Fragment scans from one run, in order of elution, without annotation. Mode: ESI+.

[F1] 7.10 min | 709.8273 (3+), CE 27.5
peak(177.113, 7)  peak(184.074, 7)  peak(283.264, 100)  peak(283.294, 11)  peak(284.268, 15)  peak(309.279, 76)  peak(310.283, 19)  peak(320.800, 7)  peak(497.472, 6)  peak(1729.079, 9)

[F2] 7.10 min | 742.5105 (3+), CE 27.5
peak(177.113, 5)  peak(184.074, 12)  peak(309.280, 100)  peak(310.283, 17)

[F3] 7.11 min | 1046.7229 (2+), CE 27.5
peak(177.113, 6)  peak(184.074, 21)  peak(205.317, 5)  peak(309.280, 100)  peak(310.284, 9)  peak(311.295, 11)  peak(385.285, 7)  peak(406.398, 6)  peak(937.174, 7)  peak(984.155, 8)

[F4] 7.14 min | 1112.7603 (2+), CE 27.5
peak(309.280, 100)  peak(310.283, 14)

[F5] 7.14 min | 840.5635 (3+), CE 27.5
peak(177.112, 10)  peak(184.073, 6)  peak(255.588, 5)  peak(277.427, 5)  peak(309.279, 100)  peak(310.283, 22)  peak(434.684, 5)  peak(452.223, 5)  peak(1406.771, 6)  peak(1590.059, 6)

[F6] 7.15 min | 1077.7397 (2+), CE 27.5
peak(164.851, 10)  peak(177.114, 13)  peak(263.057, 10)  peak(283.263, 90)  peak(309.280, 100)  peak(528.219, 17)  peak(739.661, 13)  peak(759.443, 14)

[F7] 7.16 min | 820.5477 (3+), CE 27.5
peak(177.112, 9)  peak(184.074, 40)  peak(267.256, 7)  peak(309.279, 95)  peak(310.283, 25)  peak(637.482, 100)  peak(761.470, 42)  peak(820.552, 31)  peak(1574.417, 11)  peak(2022.138, 11)

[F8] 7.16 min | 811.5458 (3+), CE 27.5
peak(184.074, 30)  peak(309.279, 100)  peak(310.283, 18)  peak(311.296, 12)  peak(565.481, 9)  peak(628.508, 13)  peak(926.500, 10)  peak(1155.415, 9)  peak(1653.984, 9)  peak(2241.920, 10)

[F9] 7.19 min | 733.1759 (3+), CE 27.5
peak(177.113, 5)  peak(309.280, 100)  peak(310.283, 18)

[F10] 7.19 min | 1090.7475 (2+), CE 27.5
peak(309.280, 100)  peak(310.283, 14)

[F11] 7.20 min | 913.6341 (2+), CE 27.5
peak(133.086, 29)  peak(177.113, 6)  peak(307.264, 35)  peak(309.279, 100)  peak(310.283, 5)

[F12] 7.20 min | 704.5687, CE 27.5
peak(86.097, 5)  peak(87.044, 4)  peak(89.060, 17)  peak(133.086, 9)  peak(184.074, 100)  peak(185.078, 11)  peak(186.078, 10)  peak(283.264, 8)  peak(309.280, 22)  peak(310.282, 6)

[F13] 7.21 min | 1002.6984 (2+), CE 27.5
peak(177.112, 10)  peak(307.265, 5)  peak(309.279, 100)  peak(310.283, 9)  peak(311.295, 11)  peak(1579.536, 4)

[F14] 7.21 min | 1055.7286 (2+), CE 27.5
peak(160.307, 6)  peak(210.625, 7)  peak(283.264, 100)  peak(309.280, 92)  peak(310.289, 9)  peak(381.226, 9)  peak(787.683, 13)

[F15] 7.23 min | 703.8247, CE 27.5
peak(86.097, 4)  peak(89.060, 14)  peak(133.086, 8)  peak(184.074, 100)  peak(185.078, 31)  peak(186.078, 13)  peak(309.280, 26)

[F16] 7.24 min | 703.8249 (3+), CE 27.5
peak(184.074, 100)  peak(185.078, 18)  peak(186.079, 9)  peak(283.265, 7)  peak(309.280, 49)  peak(310.283, 9)

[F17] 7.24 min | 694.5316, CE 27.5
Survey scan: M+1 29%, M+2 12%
peak(91.952, 10)  peak(103.864, 3)  peak(124.982, 3)  peak(239.892, 3)  peak(247.118, 3)  peak(346.122, 3)  peak(410.262, 7)  peak(535.474, 3)  peak(540.551, 3)  peak(694.533, 100)

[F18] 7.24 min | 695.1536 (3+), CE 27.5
peak(283.264, 100)  peak(284.268, 11)  peak(309.280, 77)  peak(397.584, 9)  peak(403.155, 7)  peak(420.599, 8)  peak(428.150, 8)  peak(552.472, 8)  peak(683.719, 8)  peak(1760.460, 11)

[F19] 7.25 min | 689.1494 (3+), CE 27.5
peak(177.113, 7)  peak(283.265, 11)  peak(309.279, 100)  peak(310.284, 14)  peak(334.329, 5)  peak(518.259, 5)  peak(791.541, 6)  peak(898.786, 5)  peak(1554.359, 8)  peak(1867.226, 6)

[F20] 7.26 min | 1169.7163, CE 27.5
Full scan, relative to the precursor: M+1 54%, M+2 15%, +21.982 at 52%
peak(89.060, 9)  peak(91.951, 45)  peak(153.852, 8)  peak(264.269, 100)  peak(282.282, 9)  peak(421.817, 9)  peak(509.105, 9)  peak(520.514, 12)  peak(1023.383, 8)  peak(1086.806, 8)

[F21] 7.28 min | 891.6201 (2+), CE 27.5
peak(133.086, 26)  peak(177.112, 8)  peak(247.242, 5)  peak(307.264, 34)  peak(309.279, 100)  peak(453.814, 5)  peak(714.578, 5)  peak(860.421, 5)  peak(1414.380, 6)  peak(1497.733, 5)

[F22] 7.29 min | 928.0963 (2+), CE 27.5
peak(133.086, 26)  peak(177.112, 12)  peak(309.280, 100)  peak(310.282, 11)  peak(341.326, 4)  peak(538.586, 5)  peak(664.470, 6)  peak(723.546, 8)  peak(1518.119, 5)  peak(1632.986, 6)

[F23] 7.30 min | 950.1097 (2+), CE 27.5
peak(133.086, 38)  peak(210.073, 5)  peak(230.350, 5)  peak(263.575, 6)  peak(283.259, 6)  peak(309.280, 100)  peak(310.284, 12)  peak(327.132, 6)  peak(447.465, 7)  peak(1352.013, 9)

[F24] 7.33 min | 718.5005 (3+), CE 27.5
peak(177.113, 5)  peak(309.280, 100)  peak(310.283, 18)

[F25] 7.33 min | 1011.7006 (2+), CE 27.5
peak(177.113, 7)  peak(283.264, 83)  peak(284.267, 13)  peak(309.280, 100)  peak(310.284, 13)  peak(550.795, 5)  peak(778.486, 5)  peak(910.489, 6)  peak(953.822, 5)  peak(2011.054, 5)

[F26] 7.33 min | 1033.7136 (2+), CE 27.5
peak(283.264, 80)  peak(309.280, 100)  peak(310.283, 10)  peak(381.665, 6)  peak(499.331, 7)  peak(663.148, 7)  peak(727.037, 7)  peak(839.413, 7)  peak(1011.261, 7)  peak(1075.982, 7)

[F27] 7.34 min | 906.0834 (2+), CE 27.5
peak(133.086, 31)  peak(155.071, 4)  peak(177.112, 7)  peak(309.280, 100)  peak(309.314, 6)  peak(310.283, 25)  peak(382.156, 5)  peak(440.218, 4)  peak(568.883, 4)  peak(1020.445, 5)

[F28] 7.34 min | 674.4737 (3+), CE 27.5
peak(283.263, 17)  peak(302.856, 7)  peak(309.279, 100)  peak(310.285, 9)  peak(613.610, 9)  peak(954.327, 9)

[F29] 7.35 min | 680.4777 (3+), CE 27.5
peak(225.831, 12)  peak(251.475, 12)  peak(283.264, 98)  peak(309.280, 100)  peak(340.156, 15)  peak(372.100, 19)  peak(420.634, 14)  peak(457.994, 16)  peak(503.237, 16)  peak(1031.787, 18)

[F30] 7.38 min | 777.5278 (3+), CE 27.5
peak(184.074, 60)  peak(185.077, 11)  peak(309.280, 100)  peak(310.284, 14)  peak(311.294, 9)  peak(572.474, 9)  peak(593.459, 12)  peak(594.460, 96)  peak(718.452, 38)  peak(777.530, 28)

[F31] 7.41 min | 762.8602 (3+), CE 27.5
peak(177.112, 5)  peak(184.074, 8)  peak(309.280, 100)  peak(310.283, 19)  peak(621.490, 59)  peak(621.587, 4)

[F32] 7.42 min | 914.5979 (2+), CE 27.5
peak(133.086, 27)  peak(177.113, 9)  peak(307.265, 5)  peak(309.280, 100)  peak(310.282, 7)  peak(311.296, 5)  peak(619.469, 7)

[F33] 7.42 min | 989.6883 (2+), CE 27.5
peak(146.982, 8)  peak(283.264, 83)  peak(309.279, 100)  peak(310.284, 7)  peak(311.296, 12)  peak(670.492, 50)  peak(744.470, 7)  peak(794.488, 22)  peak(809.202, 8)  peak(853.563, 11)

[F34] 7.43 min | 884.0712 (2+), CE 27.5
peak(133.087, 26)  peak(177.113, 5)  peak(309.280, 100)  peak(310.284, 8)  peak(619.474, 11)  peak(743.458, 6)  peak(906.514, 5)  peak(921.285, 5)  peak(922.615, 5)  peak(1089.089, 6)

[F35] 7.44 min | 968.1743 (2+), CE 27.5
peak(133.086, 25)  peak(283.264, 81)  peak(284.268, 17)  peak(309.279, 100)  peak(310.283, 29)  peak(388.695, 8)  peak(523.204, 8)  peak(782.092, 10)  peak(1020.103, 9)  peak(1340.911, 10)

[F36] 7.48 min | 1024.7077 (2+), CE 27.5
peak(309.280, 100)  peak(310.283, 16)

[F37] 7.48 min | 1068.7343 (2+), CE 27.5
peak(309.280, 100)  peak(310.283, 16)

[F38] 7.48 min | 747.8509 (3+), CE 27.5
peak(177.112, 9)  peak(184.074, 4)  peak(309.280, 100)  peak(310.283, 17)

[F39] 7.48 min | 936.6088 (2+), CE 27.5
peak(133.086, 27)  peak(177.112, 8)  peak(309.280, 100)  peak(310.284, 6)

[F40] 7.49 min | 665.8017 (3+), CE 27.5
peak(166.441, 22)  peak(169.330, 24)  peak(283.264, 97)  peak(309.280, 100)  peak(562.049, 40)  peak(642.818, 34)  peak(778.751, 39)  peak(887.941, 48)  peak(1065.719, 46)

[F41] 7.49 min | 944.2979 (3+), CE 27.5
peak(236.996, 13)  peak(248.093, 9)  peak(282.041, 9)  peak(309.279, 100)  peak(310.284, 14)  peak(311.296, 68)  peak(611.786, 11)  peak(822.422, 15)  peak(1271.364, 15)

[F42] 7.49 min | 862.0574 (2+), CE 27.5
peak(133.087, 29)  peak(133.094, 5)  peak(177.112, 13)  peak(201.846, 4)  peak(309.280, 100)  peak(434.810, 7)  peak(619.479, 7)  peak(620.474, 8)  peak(802.536, 9)  peak(1485.416, 8)

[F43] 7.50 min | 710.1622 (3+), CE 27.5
peak(146.511, 21)  peak(172.066, 24)  peak(184.074, 48)  peak(185.077, 36)  peak(283.264, 97)  peak(309.280, 100)  peak(343.365, 32)  peak(697.777, 39)

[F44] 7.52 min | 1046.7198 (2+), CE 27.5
peak(177.113, 4)  peak(309.280, 100)  peak(310.283, 16)

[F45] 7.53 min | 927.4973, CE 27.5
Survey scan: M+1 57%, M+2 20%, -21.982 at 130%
peak(89.060, 18)  peak(91.949, 9)  peak(133.087, 10)  peak(224.265, 5)  peak(286.991, 100)  peak(309.279, 11)  peak(744.305, 7)  peak(927.494, 17)

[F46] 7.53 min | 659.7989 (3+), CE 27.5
peak(172.649, 8)  peak(234.899, 9)  peak(280.586, 10)  peak(283.265, 28)  peak(290.432, 9)  peak(309.279, 100)  peak(310.282, 17)  peak(662.193, 14)  peak(673.741, 15)  peak(1223.935, 13)

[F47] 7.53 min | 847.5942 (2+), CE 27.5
peak(133.086, 32)  peak(146.982, 25)  peak(307.265, 33)  peak(309.279, 100)  peak(558.896, 14)  peak(596.471, 63)  peak(720.471, 49)  peak(779.545, 56)  peak(1102.443, 15)  peak(1545.497, 14)

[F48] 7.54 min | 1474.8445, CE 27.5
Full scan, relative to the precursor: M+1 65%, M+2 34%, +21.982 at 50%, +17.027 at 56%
peak(103.114, 24)  peak(144.066, 31)  peak(186.078, 33)  peak(204.087, 100)  peak(264.269, 67)  peak(400.818, 32)  peak(452.653, 31)  peak(722.453, 32)  peak(867.662, 35)  peak(1114.766, 30)

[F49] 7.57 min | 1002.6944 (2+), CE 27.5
peak(309.280, 100)  peak(310.283, 16)

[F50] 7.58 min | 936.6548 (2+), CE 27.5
peak(133.086, 23)  peak(177.113, 7)  peak(309.280, 100)  peak(310.282, 21)

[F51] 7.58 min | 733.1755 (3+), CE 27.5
peak(177.113, 5)  peak(184.074, 91)  peak(185.077, 30)  peak(186.078, 28)  peak(265.254, 5)  peak(309.280, 100)  peak(310.282, 21)

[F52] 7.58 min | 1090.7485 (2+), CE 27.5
peak(151.254, 7)  peak(164.867, 7)  peak(256.342, 9)  peak(309.280, 100)  peak(312.380, 11)  peak(360.863, 10)  peak(422.465, 11)  peak(443.888, 11)  peak(588.989, 11)

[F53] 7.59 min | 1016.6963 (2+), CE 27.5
peak(147.303, 4)  peak(183.091, 5)  peak(189.354, 6)  peak(190.120, 5)  peak(231.391, 6)  peak(309.279, 100)  peak(310.284, 12)  peak(595.113, 6)  peak(929.140, 8)

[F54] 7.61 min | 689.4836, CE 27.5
peak(184.074, 100)

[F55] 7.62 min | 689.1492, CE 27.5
peak(184.074, 100)

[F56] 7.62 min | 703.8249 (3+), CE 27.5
peak(177.113, 5)  peak(184.074, 36)  peak(309.280, 100)  peak(310.283, 18)

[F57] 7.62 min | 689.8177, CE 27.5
peak(184.074, 100)

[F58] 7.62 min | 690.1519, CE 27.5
peak(184.074, 100)  peak(185.078, 6)

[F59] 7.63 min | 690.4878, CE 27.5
peak(184.074, 100)  peak(185.078, 14)

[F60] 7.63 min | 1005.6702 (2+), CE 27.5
peak(309.279, 100)  peak(310.283, 52)  peak(446.719, 18)  peak(451.966, 14)  peak(499.011, 14)  peak(667.942, 15)  peak(848.302, 18)  peak(1426.794, 20)  peak(1430.663, 18)  peak(1685.059, 21)

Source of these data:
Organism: Mus musculus
MS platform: Thermo Q Exactive Orbitrap
Treatment: vehicle
Material: blood plasma
Medium: control diet
Sample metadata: chromatography: Reversed phase; Thermo Acclaim C30 (150 x 2.1mm,3um); diet: ctrl
Title: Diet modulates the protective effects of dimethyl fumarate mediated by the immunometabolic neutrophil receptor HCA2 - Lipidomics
